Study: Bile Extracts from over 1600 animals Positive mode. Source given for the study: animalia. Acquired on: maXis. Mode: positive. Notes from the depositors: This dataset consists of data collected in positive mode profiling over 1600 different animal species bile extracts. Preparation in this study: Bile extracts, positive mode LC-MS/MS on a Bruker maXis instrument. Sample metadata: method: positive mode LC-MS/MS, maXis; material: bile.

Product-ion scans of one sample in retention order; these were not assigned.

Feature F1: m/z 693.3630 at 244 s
pic 121.0643 / 3
pic 147.0809 / 50
pic 148.0845 / 4
pic 171.0816 / 17
pic 172.0837 / 5
pic 173.0968 / 44
pic 174.0994 / 5
pic 187.1114 / 6
pic 209.0977 / 4
pic 223.1071 / 4
pic 265.1575 / 66
pic 266.1637 / 11
pic 267.1683 / 3
pic 275.1448 / 5
pic 283.1699 / 23
pic 284.1723 / 5
pic 293.1495 / 14
pic 311.1600 / 51
pic 312.1657 / 11
pic 329.1718 / 100
pic 330.1734 / 22
pic 347.1805 / 13

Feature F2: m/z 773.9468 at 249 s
pic 337.2501 / 15
pic 338.2535 / 4
pic 462.2651 / 100
pic 463.2681 / 30
pic 464.2673 / 9
pic 480.2755 / 43
pic 481.2799 / 13
pic 482.2787 / 4
pic 498.2863 / 29
pic 499.2897 / 9
pic 516.2965 / 12
pic 517.3021 / 3

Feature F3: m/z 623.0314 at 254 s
pic 125.9925 / 4
pic 287.9466 / 5
pic 289.9416 / 7
pic 290.9272 / 4
pic 331.9523 / 13
pic 333.9496 / 5
pic 351.9600 / 10
pic 353.9526 / 5
pic 373.9631 / 5
pic 393.9684 / 23
pic 395.9667 / 5
pic 413.9749 / 18
pic 415.9691 / 15
pic 455.9854 / 22
pic 457.9843 / 7
pic 475.9934 / 24
pic 477.9878 / 41
pic 478.9813 / 5
pic 540.0040 / 100
pic 541.0094 / 11
pic 558.0161 / 34
pic 623.0328 / 92

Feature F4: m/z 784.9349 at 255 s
pic 319.2410 / 4
pic 337.2514 / 13
pic 338.2598 / 5
pic 395.2561 / 5
pic 413.2637 / 8
pic 414.2695 / 4
pic 462.2648 / 88
pic 463.2679 / 29
pic 464.2685 / 9
pic 480.2772 / 35
pic 481.2783 / 10
pic 482.2767 / 3
pic 484.2472 / 4
pic 498.2871 / 23
pic 499.2840 / 5
pic 502.2584 / 9
pic 516.2986 / 6
pic 520.2693 / 24
pic 521.2661 / 6
pic 538.2786 / 100
pic 539.2839 / 27
pic 540.2775 / 7

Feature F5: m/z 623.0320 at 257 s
pic 269.9365 / 5
pic 287.9459 / 4
pic 289.9423 / 8
pic 290.9279 / 4
pic 291.9366 / 4
pic 331.9536 / 13
pic 333.9480 / 5
pic 351.9615 / 8
pic 393.9711 / 21
pic 395.9640 / 4
pic 413.9801 / 12
pic 415.9712 / 14
pic 455.9863 / 20
pic 457.9868 / 6
pic 475.9936 / 23
pic 477.9865 / 37
pic 478.9888 / 5
pic 540.0048 / 99
pic 541.0098 / 13
pic 558.0154 / 30
pic 559.0206 / 4
pic 623.0323 / 100

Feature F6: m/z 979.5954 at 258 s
pic 335.2356 / 6
pic 337.2507 / 17
pic 338.2564 / 5
pic 353.2458 / 3
pic 410.2651 / 6
pic 428.2778 / 10
pic 429.2804 / 4
pic 446.2880 / 24
pic 447.2914 / 7
pic 462.2654 / 100
pic 463.2694 / 30
pic 464.2924 / 19
pic 465.3021 / 7
pic 480.2751 / 35
pic 481.2788 / 9
pic 482.2798 / 3
pic 498.2879 / 18
pic 499.2908 / 6
pic 516.2993 / 5

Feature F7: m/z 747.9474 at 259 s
pic 126.0195 / 5
pic 208.0670 / 3
pic 213.1621 / 3
pic 319.2435 / 6
pic 335.2387 / 9
pic 337.2548 / 18
pic 338.2486 / 7
pic 353.2529 / 4
pic 410.2640 / 12
pic 428.2786 / 17
pic 429.2847 / 5
pic 446.2835 / 17
pic 447.2840 / 6
pic 462.2659 / 100
pic 463.2676 / 23
pic 464.2792 / 13
pic 480.2793 / 39
pic 481.2768 / 10
pic 482.2775 / 3
pic 498.2837 / 19
pic 499.2918 / 6
pic 516.3046 / 8

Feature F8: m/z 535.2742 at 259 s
pic 126.0217 / 5
pic 148.0044 / 45
pic 208.0594 / 7
pic 227.1451 / 7
pic 319.2402 / 10
pic 337.2516 / 44
pic 338.2509 / 10
pic 359.2260 / 5
pic 377.2430 / 5
pic 395.2537 / 25
pic 413.2635 / 31
pic 462.2685 / 100
pic 463.2698 / 29
pic 464.2701 / 11
pic 480.2785 / 11
pic 484.2489 / 36
pic 485.2453 / 5
pic 500.2142 / 16
pic 502.2632 / 32
pic 518.2269 / 11
pic 519.2253 / 4
pic 520.2693 / 24

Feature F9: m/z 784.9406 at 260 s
pic 319.2432 / 5
pic 337.2496 / 21
pic 338.2529 / 5
pic 395.2628 / 5
pic 413.2621 / 11
pic 462.2669 / 90
pic 463.2693 / 39
pic 464.2610 / 9
pic 480.2762 / 43
pic 481.2769 / 16
pic 498.2838 / 17
pic 499.2930 / 8
pic 502.2613 / 13
pic 503.2604 / 5
pic 516.2894 / 8
pic 520.2697 / 21
pic 521.2593 / 5
pic 538.1718 / 5
pic 538.2792 / 100
pic 539.2864 / 30
pic 540.2852 / 12
pic 541.2822 / 5

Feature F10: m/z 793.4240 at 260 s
pic 261.1484 / 6
pic 283.1684 / 7
pic 337.2485 / 19
pic 413.2672 / 6
pic 462.2632 / 100
pic 463.2008 / 8
pic 463.2745 / 30
pic 464.2662 / 13
pic 480.2845 / 30
pic 481.2372 / 7
pic 481.2922 / 6
pic 498.2806 / 21
pic 499.2923 / 6
pic 500.1949 / 7
pic 500.2240 / 11
pic 502.2341 / 6
pic 516.3056 / 5
pic 520.2681 / 9
pic 538.2743 / 35
pic 539.2762 / 12
pic 554.2455 / 18
pic 560.2509 / 15

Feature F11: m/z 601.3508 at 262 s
pic 97.0653 / 16
pic 147.0804 / 50
pic 148.0816 / 5
pic 161.0967 / 4
pic 171.0799 / 6
pic 173.0953 / 57
pic 174.1015 / 6
pic 187.0635 / 3
pic 187.1116 / 53
pic 188.1151 / 8
pic 209.1005 / 4
pic 223.1080 / 5
pic 225.1274 / 6
pic 239.1413 / 4
pic 241.1570 / 4
pic 265.1598 / 33
pic 266.1621 / 6
pic 283.1679 / 100
pic 284.1730 / 25
pic 301.1387 / 7
pic 301.1810 / 16
pic 302.1764 / 4

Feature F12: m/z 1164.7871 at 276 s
pic 412.2834 / 16
pic 413.2854 / 4
pic 430.2923 / 30
pic 431.2975 / 10
pic 448.3039 / 32
pic 449.3072 / 9
pic 466.3150 / 100
pic 467.3183 / 29
pic 468.3197 / 4
pic 931.6310 / 31
pic 932.6332 / 17
pic 933.6380 / 7

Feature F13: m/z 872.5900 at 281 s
pic 227.1449 / 4
pic 319.2388 / 6
pic 337.2502 / 26
pic 338.2548 / 6
pic 412.2821 / 100
pic 413.2867 / 29
pic 414.2902 / 6
pic 430.2939 / 48
pic 431.2956 / 12
pic 448.3035 / 12
pic 466.3181 / 11
pic 467.3145 / 3

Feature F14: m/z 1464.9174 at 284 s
pic 412.2797 / 4
pic 430.2940 / 9
pic 448.3035 / 12
pic 449.3072 / 4
pic 464.2796 / 10
pic 466.3151 / 63
pic 467.3200 / 18
pic 482.2911 / 12
pic 483.2892 / 4
pic 500.3040 / 48
pic 501.3112 / 14
pic 502.3063 / 4
pic 503.1273 / 8
pic 965.6157 / 100
pic 966.6209 / 60
pic 967.6223 / 24
pic 968.6258 / 7
pic 999.6070 / 25
pic 1000.6155 / 15
pic 1001.6121 / 7

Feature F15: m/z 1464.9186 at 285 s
pic 412.2820 / 9
pic 430.2947 / 26
pic 431.2939 / 7
pic 448.3019 / 27
pic 449.3067 / 8
pic 464.2829 / 29
pic 465.2834 / 10
pic 466.3141 / 100
pic 467.3212 / 28
pic 482.2943 / 27
pic 483.2978 / 9
pic 500.3030 / 87
pic 501.3074 / 27
pic 502.3045 / 8
pic 503.1239 / 5
pic 965.6157 / 77
pic 966.6213 / 50
pic 967.6190 / 17
pic 968.6198 / 5
pic 999.6022 / 23
pic 1000.6042 / 13
pic 1001.6068 / 5

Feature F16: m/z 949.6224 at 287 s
pic 328.1530 / 4
pic 337.2507 / 4
pic 339.2670 / 8
pic 412.2805 / 30
pic 413.2865 / 9
pic 414.2988 / 85
pic 415.3013 / 25
pic 416.3121 / 7
pic 430.2944 / 22
pic 431.2971 / 12
pic 432.3081 / 29
pic 433.3065 / 8
pic 434.3078 / 4
pic 448.2986 / 15
pic 449.3000 / 4
pic 464.2804 / 100
pic 465.2847 / 28
pic 466.3141 / 32
pic 467.3204 / 11
pic 482.2872 / 11
pic 488.2968 / 17
pic 500.3016 / 11

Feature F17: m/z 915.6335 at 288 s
pic 309.2541 / 4
pic 319.2391 / 6
pic 321.2586 / 5
pic 337.1983 / 5
pic 337.2516 / 19
pic 338.2544 / 8
pic 339.2693 / 9
pic 412.2828 / 96
pic 413.2910 / 26
pic 414.2985 / 100
pic 415.2994 / 39
pic 416.2948 / 5
pic 430.2931 / 49
pic 431.2940 / 18
pic 432.3079 / 32
pic 433.3119 / 17
pic 448.3010 / 27
pic 449.3058 / 9
pic 464.2801 / 10
pic 465.2833 / 4
pic 466.3112 / 24
pic 467.3206 / 5

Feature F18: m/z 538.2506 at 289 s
pic 148.0049 / 7
pic 184.0729 / 100
pic 185.0730 / 8
pic 502.2292 / 10
pic 520.2427 / 20
pic 521.2484 / 5
pic 538.2482 / 80

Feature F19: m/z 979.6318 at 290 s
pic 319.2398 / 4
pic 337.2513 / 18
pic 338.2566 / 5
pic 412.2808 / 4
pic 426.2978 / 100
pic 427.3017 / 34
pic 428.3033 / 6
pic 444.3090 / 66
pic 445.3113 / 21
pic 446.3129 / 4
pic 462.3183 / 27
pic 463.3249 / 9
pic 464.2821 / 14
pic 465.2890 / 4
pic 480.3294 / 59
pic 481.3325 / 19
pic 482.2978 / 4
pic 482.3354 / 4
pic 502.3127 / 78
pic 503.3159 / 22
pic 504.3196 / 3

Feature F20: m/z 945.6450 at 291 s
pic 319.2399 / 6
pic 337.2499 / 28
pic 338.2562 / 7
pic 412.2830 / 28
pic 413.2882 / 7
pic 426.2986 / 100
pic 427.3027 / 26
pic 428.3045 / 4
pic 430.2962 / 15
pic 431.2970 / 4
pic 444.3081 / 47
pic 445.3123 / 13
pic 448.3026 / 15
pic 449.3086 / 4
pic 462.3182 / 14
pic 463.3254 / 4
pic 464.2807 / 7
pic 466.3166 / 6
pic 470.2859 / 7
pic 480.3317 / 21
pic 481.3323 / 6
pic 502.3124 / 9

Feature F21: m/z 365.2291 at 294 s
pic 99.0360 / 6
pic 147.0436 / 8
pic 150.0321 / 6
pic 175.1135 / 7
pic 190.0886 / 5
pic 207.0356 / 6
pic 227.1695 / 6
pic 243.0532 / 7
pic 245.0565 / 6
pic 316.1858 / 6
pic 345.2362 / 7
pic 348.2269 / 6
pic 363.2076 / 7
pic 363.2373 / 10
pic 365.2283 / 100

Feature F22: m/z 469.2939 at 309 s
pic 158.0798 / 10
pic 201.1610 / 6
pic 209.1354 / 8
pic 211.1441 / 9
pic 213.1629 / 6
pic 215.1784 / 9
pic 227.1421 / 6
pic 227.1801 / 7
pic 229.1588 / 11
pic 243.1743 / 7
pic 252.1593 / 6
pic 319.2456 / 8
pic 321.2562 / 18
pic 337.2486 / 19
pic 338.2557 / 7
pic 339.2654 / 32
pic 397.2669 / 22
pic 412.2831 / 25
pic 413.2882 / 13
pic 414.2983 / 100
pic 415.3012 / 36
pic 454.2939 / 22

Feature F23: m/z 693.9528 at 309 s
pic 339.2692 / 8
pic 340.2687 / 4
pic 414.2986 / 100
pic 415.3040 / 23
pic 416.2992 / 5
pic 432.3065 / 13
pic 433.3074 / 4
pic 450.3211 / 6
pic 469.2905 / 6
pic 469.7998 / 3
pic 472.3003 / 4
pic 488.1933 / 5
pic 488.2659 / 38
pic 489.2690 / 12
pic 506.2793 / 28
pic 507.2795 / 11

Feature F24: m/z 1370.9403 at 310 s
pic 414.2993 / 36
pic 415.3022 / 15
pic 432.3056 / 25
pic 433.3112 / 13
pic 450.3205 / 75
pic 451.2495 / 4
pic 451.3247 / 38
pic 452.3281 / 7
pic 466.3072 / 7
pic 467.3240 / 5
pic 471.2623 / 4
pic 472.3035 / 100
pic 473.3068 / 31
pic 474.3127 / 4
pic 899.6131 / 3
pic 900.6420 / 5
pic 916.6264 / 3
pic 921.6097 / 20
pic 922.6254 / 15
pic 923.6305 / 6
pic 937.5848 / 5
pic 938.5954 / 4

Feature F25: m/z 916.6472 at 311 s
pic 295.2232 / 7
pic 337.2499 / 10
pic 339.2680 / 7
pic 412.2830 / 44
pic 413.2879 / 13
pic 414.2978 / 96
pic 415.3009 / 25
pic 416.3020 / 5
pic 430.2939 / 25
pic 431.2993 / 8
pic 432.3087 / 26
pic 433.3084 / 6
pic 448.2967 / 6
pic 450.3165 / 22
pic 451.3218 / 5
pic 466.3152 / 6
pic 470.2880 / 6
pic 471.2579 / 7
pic 472.3015 / 100
pic 473.3003 / 4

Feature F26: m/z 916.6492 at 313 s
pic 339.2676 / 6
pic 412.2826 / 8
pic 414.2975 / 100
pic 415.3018 / 30
pic 416.3045 / 5
pic 430.2930 / 5
pic 432.3079 / 28
pic 433.3117 / 8
pic 450.3187 / 23
pic 451.3231 / 6
pic 472.3010 / 16

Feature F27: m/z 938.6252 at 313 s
pic 413.3020 / 14
pic 414.3033 / 23
pic 415.3033 / 6
pic 431.3122 / 8
pic 432.3151 / 14
pic 433.3173 / 4
pic 472.3015 / 64
pic 473.3051 / 20
pic 474.3111 / 4
pic 488.2956 / 19
pic 489.3163 / 100
pic 490.3206 / 29
pic 491.3171 / 4

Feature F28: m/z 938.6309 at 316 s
pic 412.2851 / 3
pic 414.2989 / 10
pic 415.3043 / 3
pic 432.3155 / 4
pic 435.1849 / 5
pic 471.2845 / 3
pic 472.3005 / 59
pic 473.2994 / 18
pic 486.3235 / 5
pic 487.3019 / 12
pic 488.2972 / 100
pic 489.3086 / 66
pic 490.3197 / 13
pic 491.3227 / 3
pic 494.2809 / 3
pic 506.2767 / 8
pic 530.3517 / 5

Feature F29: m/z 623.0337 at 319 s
pic 287.9503 / 6
pic 289.9445 / 11
pic 329.9547 / 5
pic 331.9532 / 15
pic 351.9567 / 11
pic 353.9574 / 6
pic 373.9565 / 4
pic 393.9697 / 19
pic 395.9639 / 6
pic 413.9746 / 16
pic 415.9734 / 16
pic 416.9567 / 5
pic 455.9870 / 27
pic 457.9857 / 10
pic 475.9933 / 25
pic 477.9867 / 38
pic 478.9850 / 7
pic 540.0063 / 100
pic 541.0043 / 14
pic 558.0175 / 37
pic 559.0195 / 5
pic 623.0333 / 87

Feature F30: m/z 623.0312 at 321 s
pic 204.9715 / 5
pic 289.9421 / 7
pic 290.9304 / 5
pic 291.9357 / 5
pic 331.9505 / 15
pic 351.9619 / 11
pic 353.9569 / 6
pic 354.9420 / 5
pic 393.9687 / 22
pic 395.9633 / 5
pic 413.9780 / 15
pic 415.9714 / 14
pic 455.9840 / 18
pic 457.9886 / 7
pic 475.9943 / 22
pic 477.9868 / 38
pic 478.9859 / 7
pic 540.0063 / 100
pic 541.0132 / 10
pic 558.0157 / 29
pic 559.0283 / 6
pic 623.0360 / 87

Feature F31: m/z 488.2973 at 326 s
pic 121.1051 / 3
pic 130.0789 / 2
pic 149.0936 / 3
pic 161.1378 / 2
pic 184.0767 / 5
pic 187.1463 / 3
pic 201.1687 / 2
pic 341.2787 / 2
pic 361.0340 / 2
pic 413.2591 / 12
pic 414.2710 / 3
pic 415.2695 / 2
pic 427.2857 / 4
pic 431.2190 / 4
pic 453.2608 / 2
pic 469.2874 / 2
pic 470.1992 / 2
pic 470.2716 / 8
pic 471.2820 / 8
pic 486.2524 / 3
pic 486.3151 / 15
pic 488.2998 / 100

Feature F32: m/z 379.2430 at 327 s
pic 129.0699 / 5
pic 133.0678 / 4
pic 134.9966 / 8
pic 147.0179 / 6
pic 181.0374 / 5
pic 205.0691 / 4
pic 212.1498 / 4
pic 231.1295 / 6
pic 273.1644 / 4
pic 277.1507 / 4
pic 289.1057 / 4
pic 320.1576 / 5
pic 321.2199 / 5
pic 333.1546 / 5
pic 334.2010 / 6
pic 377.2597 / 9
pic 379.2421 / 100

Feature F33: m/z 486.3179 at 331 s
pic 161.1317 / 1
pic 229.1925 / 1
pic 412.2798 / 1
pic 413.2823 / 1
pic 470.2160 / 1
pic 470.2925 / 1
pic 484.3053 / 1
pic 486.3174 / 100

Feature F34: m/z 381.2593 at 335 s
pic 109.1014 / 7
pic 110.0763 / 3
pic 114.0669 / 15
pic 123.0916 / 3
pic 129.0708 / 3
pic 131.0107 / 3
pic 170.9981 / 3
pic 173.1399 / 4
pic 184.0718 / 18
pic 187.1500 / 5
pic 201.1644 / 3
pic 205.0478 / 3
pic 209.1180 / 4
pic 213.1616 / 4
pic 215.1783 / 6
pic 250.1414 / 3
pic 251.1744 / 4
pic 281.2402 / 3
pic 321.1917 / 3
pic 365.3173 / 3
pic 379.2470 / 10
pic 381.2585 / 100

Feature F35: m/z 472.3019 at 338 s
pic 135.1085 / 4
pic 148.1335 / 4
pic 159.0902 / 3
pic 175.1572 / 3
pic 177.1614 / 3
pic 184.0728 / 7
pic 211.1037 / 3
pic 234.1509 / 4
pic 241.1699 / 4
pic 285.1925 / 3
pic 298.2718 / 4
pic 340.2522 / 3
pic 397.2696 / 8
pic 398.2784 / 4
pic 415.2682 / 3
pic 454.2917 / 7
pic 455.2856 / 3
pic 472.3015 / 100

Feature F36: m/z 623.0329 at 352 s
pic 125.9932 / 5
pic 287.9472 / 4
pic 289.9423 / 7
pic 290.9205 / 4
pic 291.9309 / 6
pic 311.9477 / 5
pic 331.9485 / 15
pic 351.9578 / 9
pic 353.9522 / 6
pic 391.9757 / 5
pic 393.9711 / 23
pic 395.9699 / 5
pic 413.9797 / 14
pic 415.9718 / 15
pic 455.9878 / 22
pic 457.9807 / 6
pic 475.9926 / 23
pic 477.9901 / 32
pic 540.0048 / 93
pic 541.0095 / 13
pic 558.0184 / 30
pic 623.0327 / 100

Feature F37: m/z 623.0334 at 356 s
pic 269.9346 / 7
pic 287.9456 / 7
pic 289.9420 / 9
pic 292.9197 / 5
pic 309.9501 / 5
pic 331.9514 / 12
pic 351.9601 / 11
pic 353.9552 / 5
pic 391.9774 / 5
pic 393.9720 / 24
pic 413.9775 / 18
pic 415.9680 / 14
pic 455.9890 / 20
pic 457.9811 / 7
pic 475.9927 / 19
pic 477.9883 / 42
pic 478.9950 / 6
pic 539.9276 / 9
pic 540.0059 / 100
pic 541.0027 / 13
pic 558.0178 / 38
pic 623.0328 / 96

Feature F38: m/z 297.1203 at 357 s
pic 104.1092 / 6
pic 124.0757 / 6
pic 149.0190 / 5
pic 184.0738 / 16
pic 209.1070 / 7
pic 212.0623 / 8
pic 214.9434 / 11
pic 237.0843 / 11
pic 251.0747 / 8
pic 252.0965 / 8
pic 256.0041 / 11
pic 257.1062 / 6
pic 262.0944 / 6
pic 267.0682 / 10
pic 267.1134 / 12
pic 274.0058 / 9
pic 277.1023 / 9
pic 279.0726 / 12
pic 280.0604 / 6
pic 295.0582 / 6
pic 295.1002 / 61
pic 297.1198 / 100

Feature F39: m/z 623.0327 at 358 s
pic 125.9908 / 6
pic 287.9405 / 5
pic 289.9450 / 7
pic 290.9274 / 5
pic 309.9557 / 5
pic 331.9529 / 19
pic 351.9574 / 6
pic 353.9526 / 5
pic 373.9676 / 5
pic 393.9695 / 23
pic 395.9709 / 7
pic 413.9745 / 18
pic 415.9691 / 12
pic 455.9851 / 21
pic 457.9829 / 8
pic 475.9927 / 22
pic 477.9875 / 39
pic 478.9846 / 6
pic 540.0060 / 100
pic 541.0081 / 11
pic 558.0165 / 34
pic 623.0316 / 93

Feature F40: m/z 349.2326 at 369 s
pic 107.0854 / 6
pic 138.1223 / 7
pic 147.1039 / 5
pic 149.0915 / 5
pic 171.1190 / 5
pic 200.1293 / 6
pic 209.1142 / 5
pic 227.1759 / 6
pic 347.2213 / 19
pic 349.2289 / 100

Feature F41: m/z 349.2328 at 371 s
pic 98.9765 / 5
pic 164.1109 / 5
pic 166.0784 / 6
pic 187.1530 / 6
pic 195.1037 / 10
pic 235.0736 / 5
pic 265.1968 / 6
pic 299.2100 / 5
pic 329.2355 / 7
pic 347.2457 / 8
pic 349.2354 / 100

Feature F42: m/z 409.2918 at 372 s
pic 134.0524 / 4
pic 136.1157 / 4
pic 137.1351 / 6
pic 145.1018 / 5
pic 147.1098 / 4
pic 153.0960 / 5
pic 167.0214 / 5
pic 177.1301 / 4
pic 184.0756 / 16
pic 200.0168 / 4
pic 209.1367 / 7
pic 229.0811 / 5
pic 238.1476 / 4
pic 243.2181 / 6
pic 264.2687 / 4
pic 282.2262 / 4
pic 309.1995 / 7
pic 309.2810 / 4
pic 311.2689 / 4
pic 351.2372 / 4
pic 358.1934 / 4
pic 409.2918 / 100

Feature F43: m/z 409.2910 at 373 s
pic 136.0410 / 5
pic 147.1169 / 7
pic 160.0867 / 5
pic 183.1190 / 5
pic 184.0773 / 12
pic 185.0921 / 5
pic 209.1115 / 7
pic 211.1499 / 5
pic 261.0314 / 5
pic 288.1954 / 7
pic 311.2651 / 5
pic 346.9947 / 6
pic 409.2906 / 100

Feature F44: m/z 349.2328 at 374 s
pic 98.9741 / 1
pic 109.1042 / 2
pic 123.1094 / 2
pic 135.0732 / 2
pic 159.0773 / 2
pic 172.1247 / 1
pic 173.0723 / 2
pic 184.0610 / 2
pic 195.0666 / 2
pic 209.1072 / 4
pic 223.1336 / 2
pic 235.1214 / 2
pic 265.1529 / 2
pic 271.9528 / 2
pic 319.2501 / 3
pic 349.2327 / 100

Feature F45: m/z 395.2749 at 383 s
pic 109.1013 / 4
pic 135.9855 / 4
pic 152.0811 / 6
pic 185.1321 / 4
pic 209.1203 / 5
pic 214.1307 / 5
pic 234.1282 / 6
pic 295.1861 / 5
pic 311.1103 / 5
pic 344.2387 / 7
pic 376.2827 / 4
pic 379.2885 / 4
pic 395.2765 / 100

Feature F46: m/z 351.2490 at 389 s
pic 98.9832 / 6
pic 109.0755 / 5
pic 157.0826 / 5
pic 166.9844 / 4
pic 183.1252 / 5
pic 184.0635 / 6
pic 209.1188 / 5
pic 223.1298 / 20
pic 264.2696 / 6
pic 279.2809 / 4
pic 301.2204 / 4
pic 315.2426 / 4
pic 322.3263 / 4
pic 349.1830 / 5
pic 351.2494 / 100

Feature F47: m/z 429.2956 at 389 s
pic 107.0846 / 2
pic 133.1048 / 2
pic 134.9933 / 1
pic 136.9324 / 1
pic 140.1116 / 1
pic 150.1159 / 1
pic 170.1066 / 1
pic 173.1307 / 1
pic 184.0762 / 7
pic 201.1588 / 1
pic 227.1121 / 1
pic 364.3249 / 1
pic 411.3342 / 3
pic 414.3117 / 1
pic 429.2967 / 100

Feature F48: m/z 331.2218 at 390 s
pic 95.0863 / 17
pic 105.0733 / 8
pic 107.0883 / 18
pic 111.0669 / 5
pic 115.0822 / 5
pic 119.0864 / 5
pic 121.1002 / 9
pic 125.0965 / 13
pic 133.1004 / 13
pic 135.1137 / 8
pic 149.1294 / 7
pic 159.0830 / 6
pic 159.1182 / 6
pic 165.1297 / 6
pic 185.1008 / 5
pic 185.1170 / 6
pic 187.1354 / 8
pic 229.1990 / 5
pic 252.9556 / 5
pic 261.2123 / 5
pic 263.1341 / 5
pic 331.2240 / 100

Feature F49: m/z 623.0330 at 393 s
pic 125.9895 / 6
pic 287.9433 / 5
pic 289.9417 / 7
pic 290.9212 / 5
pic 329.9648 / 5
pic 331.9527 / 10
pic 351.9601 / 8
pic 373.9606 / 6
pic 393.9709 / 25
pic 413.9780 / 17
pic 415.9731 / 17
pic 416.9575 / 5
pic 455.9890 / 25
pic 457.9833 / 6
pic 475.9924 / 24
pic 477.9918 / 45
pic 539.8915 / 5
pic 540.0040 / 89
pic 541.0112 / 11
pic 542.0110 / 5
pic 558.0165 / 34
pic 623.0311 / 100

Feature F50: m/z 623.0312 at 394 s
pic 289.9438 / 6
pic 309.9560 / 5
pic 311.9462 / 5
pic 331.9540 / 14
pic 349.9662 / 5
pic 351.9568 / 10
pic 352.9415 / 5
pic 373.9676 / 5
pic 393.9680 / 28
pic 413.9805 / 15
pic 415.9387 / 7
pic 415.9731 / 12
pic 455.9835 / 19
pic 456.9882 / 5
pic 457.9727 / 6
pic 475.9942 / 24
pic 477.9882 / 41
pic 478.9752 / 6
pic 540.0042 / 100
pic 541.0080 / 14
pic 558.0149 / 38
pic 623.0338 / 99

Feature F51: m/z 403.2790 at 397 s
pic 113.0139 / 4
pic 159.0806 / 4
pic 163.1140 / 4
pic 184.0531 / 5
pic 184.0788 / 7
pic 204.9779 / 4
pic 269.1595 / 4
pic 403.2758 / 100

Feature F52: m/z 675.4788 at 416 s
pic 135.0780 / 5
pic 184.0731 / 28
pic 209.1091 / 6
pic 219.1399 / 4
pic 220.1423 / 33
pic 221.1136 / 100
pic 222.1185 / 11
pic 233.1513 / 4
pic 235.1316 / 15
pic 252.1339 / 10
pic 261.1456 / 71
pic 262.1486 / 11
pic 277.1349 / 14
pic 331.2230 / 9
pic 341.1709 / 4
pic 347.2043 / 9
pic 348.2865 / 4
pic 349.2331 / 45
pic 350.2380 / 9
pic 357.2304 / 4
pic 363.2433 / 13
pic 365.2669 / 5

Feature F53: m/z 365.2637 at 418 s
pic 131.0861 / 6
pic 135.0691 / 5
pic 159.0805 / 4
pic 184.0746 / 7
pic 193.0764 / 4
pic 209.0381 / 4
pic 209.1151 / 30
pic 210.1129 / 5
pic 219.2271 / 5
pic 235.1265 / 4
pic 263.0729 / 5
pic 317.1777 / 5
pic 335.1809 / 14
pic 335.2529 / 5
pic 363.1436 / 5
pic 363.2460 / 100
pic 365.2645 / 34

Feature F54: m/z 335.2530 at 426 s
pic 95.0820 / 4
pic 105.0478 / 5
pic 107.0855 / 4
pic 108.0591 / 3
pic 121.0683 / 3
pic 133.0986 / 5
pic 145.0976 / 4
pic 156.0925 / 4
pic 161.1285 / 5
pic 171.1189 / 3
pic 177.0514 / 4
pic 184.1233 / 3
pic 187.1505 / 3
pic 232.1321 / 3
pic 240.1303 / 3
pic 255.1688 / 4
pic 273.2325 / 4
pic 279.0721 / 20
pic 297.0825 / 20
pic 318.1869 / 5
pic 333.2398 / 9
pic 335.2524 / 100

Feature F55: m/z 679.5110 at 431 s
pic 177.1234 / 7
pic 184.0721 / 4
pic 221.1134 / 100
pic 222.1171 / 12
pic 333.2374 / 4
pic 351.2469 / 33
pic 352.2547 / 4
pic 355.2264 / 3
pic 365.2641 / 4

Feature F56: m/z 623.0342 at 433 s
pic 269.9328 / 8
pic 289.9451 / 12
pic 291.9430 / 7
pic 311.9465 / 7
pic 331.9556 / 16
pic 349.9612 / 9
pic 351.9626 / 9
pic 393.9673 / 20
pic 395.9614 / 7
pic 413.9812 / 12
pic 415.9738 / 16
pic 455.9298 / 6
pic 455.9855 / 27
pic 457.9876 / 7
pic 475.9918 / 21
pic 477.9875 / 41
pic 478.9797 / 7
pic 540.0056 / 100
pic 541.0036 / 16
pic 558.0182 / 30
pic 559.0167 / 7
pic 623.0324 / 92

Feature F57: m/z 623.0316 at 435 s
pic 269.9358 / 6
pic 287.9478 / 6
pic 289.9391 / 6
pic 297.0792 / 5
pic 325.2046 / 9
pic 329.9570 / 6
pic 331.9498 / 13
pic 333.9450 / 5
pic 343.1947 / 11
pic 351.9572 / 7
pic 393.9711 / 20
pic 413.9777 / 13
pic 415.9742 / 16
pic 455.9834 / 24
pic 457.9800 / 5
pic 475.9939 / 21
pic 477.9888 / 43
pic 478.9922 / 8
pic 540.0057 / 100
pic 541.0106 / 14
pic 558.0144 / 26
pic 623.0329 / 82

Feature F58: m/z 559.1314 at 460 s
pic 158.9634 / 3
pic 184.0692 / 4
pic 211.0125 / 2
pic 243.1278 / 3
pic 265.1370 / 3
pic 285.0008 / 2
pic 300.0632 / 2
pic 301.0616 / 5
pic 335.1704 / 2
pic 357.0798 / 2
pic 538.3777 / 2
pic 540.2214 / 3
pic 557.2491 / 2
pic 559.1253 / 100

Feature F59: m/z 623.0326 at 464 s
pic 269.9367 / 5
pic 274.9348 / 8
pic 287.9455 / 6
pic 289.9428 / 8
pic 290.9344 / 7
pic 311.9489 / 5
pic 329.9514 / 5
pic 331.9554 / 20
pic 351.9574 / 13
pic 352.9415 / 7
pic 393.9694 / 27
pic 413.9688 / 12
pic 415.9606 / 15
pic 455.9874 / 23
pic 457.9886 / 6
pic 475.9907 / 28
pic 477.9904 / 39
pic 478.9806 / 5
pic 540.0059 / 100
pic 541.0142 / 14
pic 558.0187 / 31
pic 623.0359 / 89

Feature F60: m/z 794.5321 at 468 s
pic 146.9818 / 11
pic 184.0726 / 100
pic 185.0769 / 7
pic 611.4644 / 33
pic 612.4681 / 17
pic 613.4625 / 6
pic 735.4605 / 24
pic 736.4167 / 4
pic 736.4617 / 7
pic 794.5359 / 11

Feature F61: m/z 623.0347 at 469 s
pic 125.9898 / 8
pic 247.9249 / 7
pic 269.9354 / 7
pic 289.9367 / 19
pic 329.9555 / 7
pic 331.9526 / 12
pic 333.9491 / 9
pic 353.9716 / 7
pic 373.9648 / 10
pic 393.9676 / 20
pic 413.9728 / 19
pic 415.9686 / 26
pic 455.9877 / 30
pic 457.9869 / 9
pic 475.9976 / 21
pic 477.9868 / 37
pic 539.9458 / 17
pic 540.0119 / 92
pic 541.0035 / 15
pic 558.0184 / 36
pic 559.0137 / 9
pic 623.0276 / 100

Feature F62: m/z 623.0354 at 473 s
pic 125.9894 / 5
pic 247.9398 / 6
pic 269.9345 / 7
pic 287.9517 / 7
pic 289.9440 / 8
pic 290.9296 / 7
pic 331.9531 / 13
pic 351.9612 / 11
pic 353.9402 / 5
pic 393.9736 / 26
pic 395.9685 / 6
pic 413.9785 / 12
pic 415.9741 / 22
pic 416.9484 / 7
pic 455.9879 / 18
pic 457.9880 / 6
pic 475.9947 / 21
pic 477.9930 / 34
pic 540.0079 / 100
pic 541.0161 / 15
pic 558.0219 / 26
pic 623.0335 / 98

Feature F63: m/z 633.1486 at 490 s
pic 184.0654 / 1
pic 201.9452 / 1
pic 207.0347 / 1
pic 217.1604 / 1
pic 223.0677 / 2
pic 225.0478 / 2
pic 226.0542 / 2
pic 226.8954 / 1
pic 226.9523 / 3
pic 268.9588 / 1
pic 286.0122 / 1
pic 286.9992 / 2
pic 297.0806 / 2
pic 299.0558 / 1
pic 301.0540 / 3
pic 328.2426 / 1
pic 338.3327 / 2
pic 355.0797 / 1
pic 356.0639 / 3
pic 357.0742 / 1
pic 630.4057 / 2
pic 633.1467 / 100
